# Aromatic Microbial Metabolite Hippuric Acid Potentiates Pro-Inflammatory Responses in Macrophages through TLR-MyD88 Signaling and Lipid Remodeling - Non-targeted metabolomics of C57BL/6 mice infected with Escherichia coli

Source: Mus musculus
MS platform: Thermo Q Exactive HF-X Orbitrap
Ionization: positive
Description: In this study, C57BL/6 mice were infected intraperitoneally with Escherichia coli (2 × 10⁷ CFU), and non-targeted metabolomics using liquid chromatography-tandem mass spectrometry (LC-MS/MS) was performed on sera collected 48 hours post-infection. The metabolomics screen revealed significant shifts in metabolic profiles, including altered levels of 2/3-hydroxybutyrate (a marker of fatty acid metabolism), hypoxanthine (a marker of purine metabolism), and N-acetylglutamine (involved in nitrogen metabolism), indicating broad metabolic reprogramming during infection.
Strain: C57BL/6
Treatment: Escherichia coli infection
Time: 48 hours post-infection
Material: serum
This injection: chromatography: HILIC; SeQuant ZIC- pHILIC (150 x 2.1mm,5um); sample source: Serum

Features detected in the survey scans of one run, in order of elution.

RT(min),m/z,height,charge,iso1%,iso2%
4.08,258.1707,5.1e6,-,-,-
4.08,217.1077,2.5e6,-,-,-
4.10,114.0640,7.6e5,-,-,-
4.10,259.0796,3.4e5,-,-,-
4.10,168.0661,3.0e5,-,-,-
4.10,75.0556,3.0e5,-,-,-
4.12,141.1139,5.1e6,-,-,-
4.12,162.0766,3.5e6,1,7,-
4.12,123.0557,2.8e6,-,-,-
4.12,186.0767,1.5e6,1,9,-
4.12,138.0554,1.1e6,-,-,-
4.12,210.1343,4.9e5,-,-,-
4.14,114.0762,5.6e5,-,-,-
4.17,258.1707,6.2e6,1,12,-
4.17,115.0636,2.0e6,-,-,-
4.23,114.0752,6.1e5,-,-,-
4.23,114.0620,4.6e5,-,-,-
4.23,352.1985,3.5e5,-,-,-
4.25,222.1151,3.4e5,-,-,-
4.27,115.0636,2.7e6,-,-,-
4.27,227.1257,2.2e6,1,9,-
4.27,325.1547,1.1e6,1,13,-
4.27,95.0607,1.0e6,-,-,-
4.27,208.0994,8.7e5,-,-,-
4.27,136.0486,3.5e5,-,-,-
4.27,333.1776,2.9e5,-,-,-
4.29,181.0535,1.1e6,-,-,-
4.29,345.0877,6.4e5,-,-,-
4.31,114.0689,2.2e6,-,-,-
4.31,114.0567,6.3e5,-,-,-
4.31,114.0596,4.9e5,-,-,-
4.31,314.0886,4.0e5,-,-,-
4.31,228.2329,3.0e5,-,-,-
4.31,312.1289,2.8e5,-,-,-
4.32,88.0760,3.1e6,-,-,-
4.32,114.0770,3.8e5,-,-,-
4.34,276.1812,6.7e5,-,-,-
4.34,310.1482,5.2e5,-,-,-
4.34,157.0672,4.8e5,-,-,-
4.34,215.0703,4.4e5,-,-,-
4.34,267.1726,4.0e5,-,-,-
4.34,320.1518,3.9e5,-,-,-
4.34,268.1570,3.2e5,-,-,-
4.36,209.1186,1.6e6,-,-,-
4.36,114.0694,1.2e6,-,-,-
4.36,192.0919,3.3e5,-,-,-
4.36,309.1518,3.0e5,-,-,-
4.38,118.0502,3.9e6,-,-,-
4.38,83.0606,1.5e6,-,-,-
4.38,193.0885,1.3e6,-,-,-
4.38,191.0781,9.1e5,-,-,-
4.38,212.0910,4.8e5,-,-,-
4.38,175.0778,3.0e5,-,-,-
4.40,154.1079,1.8e6,-,-,-
4.40,126.0666,1.5e6,-,-,-
4.40,101.0408,1.5e6,-,-,-
4.40,115.0869,1.2e6,-,-,-
4.40,76.0396,8.5e5,-,-,-
4.42,254.1412,5.4e6,-,-,-
4.42,127.0565,5.5e5,-,-,-
4.42,142.0675,5.5e5,-,-,-
4.42,100.0444,3.8e5,-,-,-
4.42,111.0557,3.3e5,-,-,-
4.44,239.1397,5.9e6,-,-,-
4.44,372.3481,4.3e5,-,-,-
4.44,358.1149,3.6e5,-,-,-
4.45,217.1077,2.5e6,-,-,-
4.45,242.1141,4.6e5,-,-,-
4.45,213.0954,3.8e5,-,-,-
4.47,254.1412,6.8e6,1,8,-
4.47,237.1147,4.3e6,1,7,-
4.47,236.1183,9.3e5,-,-,-
4.47,219.1042,5.2e5,-,-,-
4.47,354.1745,4.9e5,-,-,-
4.47,212.1018,4.1e5,-,-,-
4.49,253.1448,1.6e6,1,9,35
4.49,259.0966,8.1e5,-,-,-
4.49,340.1781,6.8e5,1,15,-
4.49,271.0930,6.1e5,-,-,-
4.49,384.2043,4.7e5,-,-,-
4.49,398.2008,3.8e5,-,-,-
4.49,159.0633,3.5e5,-,-,-
4.49,353.1781,2.9e5,-,-,-
4.51,381.1742,3.3e5,-,-,-
4.51,194.0489,3.2e5,-,-,-
4.53,119.0707,3.0e6,-,-,-
4.53,101.0601,2.9e6,1,6,-
4.53,83.0494,1.8e6,-,-,-
4.53,258.0817,9.3e5,-,-,-
4.53,280.1445,6.3e5,-,-,-
4.53,201.0935,4.5e5,-,-,-
4.53,186.0938,3.6e5,-,-,-
4.55,154.1079,4.5e6,1,5,-
4.55,281.1409,2.3e6,1,11,-
4.55,114.0556,1.0e6,-,-,-
4.55,71.0494,7.5e5,-,-,-
4.55,298.1674,7.5e5,-,-,-
4.57,88.0760,3.5e6,-,-,-
4.57,160.0973,4.6e5,-,-,-
4.57,212.0900,3.9e5,-,-,-
4.57,111.0669,3.5e5,-,-,-
4.57,263.1302,3.1e5,-,-,-
4.57,303.1227,2.7e5,-,-,-
4.59,135.1020,6.9e6,-,-,-
4.59,137.0271,5.2e5,-,-,-
4.59,266.1412,3.4e5,-,-,-
4.59,312.1831,3.0e5,-,-,-
4.59,212.0910,3.0e5,-,-,-
4.60,229.1553,6.0e6,-,-,-
4.60,168.1236,5.9e6,-,-,-
4.60,141.1139,5.2e6,-,-,-
4.60,166.0729,5.2e6,1,6,-
4.60,252.1255,7.3e5,-,-,-
4.60,217.1189,5.5e5,-,-,-
4.60,212.1018,3.9e5,-,-,-
4.60,158.1181,3.3e5,-,-,-
4.62,114.0916,5.5e6,-,-,-
4.62,239.1066,2.9e6,-,-,-
4.62,194.1182,9.0e5,-,-,-
4.62,55.1480,3.1e5,-,-,-
4.66,104.1073,3.7e6,-,-,-
4.70,141.1139,5.4e6,-,-,-
4.70,113.0349,2.0e6,-,-,-
4.70,84.0447,7.9e5,-,-,-
4.70,197.1138,4.8e5,-,-,-
4.70,342.2030,4.4e5,-,-,-
4.72,190.0828,1.5e6,1,6,-
4.72,85.0287,2.8e5,-,-,-
4.74,168.1235,5.7e6,-,-,-
4.74,245.0774,4.3e5,-,-,-
4.75,85.1325,4.0e6,-,-,-
4.81,121.0696,6.4e5,-,-,-
4.83,141.1139,4.4e6,-,-,-
4.83,217.1077,1.4e6,-,-,-
4.83,267.0592,2.8e5,-,-,-
4.85,104.0710,6.3e6,-,-,-
4.85,62.0370,1.9e6,-,-,-
4.85,61.0434,8.3e5,-,-,-
4.87,61.0367,9.8e5,-,-,-
4.89,166.0867,3.9e6,-,-,-
4.89,78.0665,4.1e5,-,-,-
4.90,122.0694,1.5e6,-,-,-
4.90,121.0753,1.3e6,-,-,-
4.90,173.0790,9.0e5,-,-,-
4.90,423.1837,5.1e5,-,-,-
4.90,121.0614,4.1e5,-,-,-
4.90,121.0827,3.1e5,-,-,-
4.94,104.1073,2.0e6,-,-,-
4.96,226.0828,3.0e6,1,10,-
4.96,325.1546,3.4e5,-,-,-
5.02,129.1050,7.4e5,-,-,-
5.04,114.0917,4.6e6,-,-,-
5.04,176.1140,3.2e6,-,-,-
5.04,62.0370,2.0e6,-,-,-
5.04,339.1418,3.8e5,-,-,-
5.05,195.1233,6.8e6,-,-,-
5.05,141.1139,4.4e6,-,-,-
5.07,135.1020,6.2e6,-,-,-
5.07,103.0546,2.0e6,-,-,-
5.11,168.1235,6.2e6,-,-,-
5.11,149.0238,6.1e6,-,-,-
5.11,62.0433,2.2e6,-,-,-
5.13,114.0917,4.7e6,-,-,-
5.13,61.0362,7.0e5,-,-,-
5.13,61.0442,4.5e5,-,-,-
5.15,141.1139,5.2e6,-,-,-
5.15,137.0462,7.2e5,-,-,-
5.17,120.0782,4.5e5,-,-,-
5.17,212.0892,2.8e5,-,-,-
5.19,194.0851,4.7e6,-,-,-
5.19,111.0556,3.0e5,-,-,-
5.20,61.0437,5.2e5,-,-,-
5.20,105.0701,3.1e5,-,-,-
5.22,135.1020,6.9e6,-,-,-
5.22,88.0760,4.8e6,1,5,-
5.22,141.1139,4.8e6,-,-,-
5.22,190.0828,1.5e6,-,-,-
5.22,166.0817,8.9e5,-,-,-
5.22,132.0659,4.6e5,-,-,-
5.22,147.0557,4.2e5,-,-,-
5.22,95.0859,3.1e5,-,-,-
5.22,192.1058,3.1e5,-,-,-
5.24,114.0917,4.9e6,-,-,-
5.24,166.0818,1.3e6,-,-,-
5.26,166.0986,6.2e5,-,-,-
5.26,120.0864,3.5e5,-,-,-
5.26,332.1862,3.0e5,-,-,-
5.28,93.0702,6.0e5,-,-,-
5.28,102.0467,3.0e5,-,-,-
5.30,91.0545,2.3e6,-,-,-
5.30,166.0691,9.4e5,-,-,-
5.30,304.2488,7.4e5,-,-,-
5.30,123.0556,7.1e5,-,-,-
5.30,148.0608,4.8e5,-,-,-
5.30,95.0495,3.8e5,-,-,-
5.30,148.0761,3.5e5,-,-,-
5.32,168.1235,6.9e6,-,-,-
5.32,88.0760,4.2e6,-,-,-
5.32,404.2188,1.5e6,1,24,-
5.32,166.0791,6.3e5,-,-,-
